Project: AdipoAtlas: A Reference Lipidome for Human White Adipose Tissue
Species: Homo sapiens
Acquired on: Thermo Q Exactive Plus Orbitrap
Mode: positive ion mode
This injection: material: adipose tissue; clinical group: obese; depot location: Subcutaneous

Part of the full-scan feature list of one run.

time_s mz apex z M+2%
1089 768.553 8.1e6 1 12
1090 216.085 9.7e6 - -
1090 158.027 1.7e7 - -
1092 786.600 2.0e8 1 13
1092 100.076 7.1e6 - -
1094 216.085 1.1e7 - -
1095 809.585 1.1e7 - -
1097 808.582 2.1e7 - -
1099 158.027 1.5e7 - -
1102 563.465 9.2e6 1 8
1103 100.076 6.2e6 - -
1104 549.488 2.7e7 1 7
1104 523.472 1.3e7 1 -
1104 558.509 1.1e7 1 8
1107 584.525 5.3e7 1 7
1107 589.480 3.1e7 1 8
1110 158.027 1.6e7 - -
1111 744.590 5.0e7 1 11
1111 812.616 2.2e7 1 15
1111 766.572 6.3e6 1 11
1117 718.574 3.1e7 1 10
1117 794.605 2.2e7 1 11
1119 216.085 9.8e6 - -
1120 610.540 6.7e7 1 9
1120 615.496 4.2e7 1 8
1120 636.556 3.7e7 1 -
1120 641.511 2.3e7 1 10
1120 575.503 1.7e7 1 9
1120 601.519 6.3e6 1 11
1121 158.027 1.7e7 - -
1123 100.076 7.6e6 - -
1124 752.558 1.2e7 1 11
1125 747.609 8.4e6 - -
1129 746.606 1.6e7 - -
1131 720.590 9.4e6 1 10
1131 771.609 6.2e6 - -
1133 216.085 1.0e7 - -
1134 770.605 1.3e7 - -
1140 158.027 1.6e7 - -
1143 811.668 3.1e7 1 13
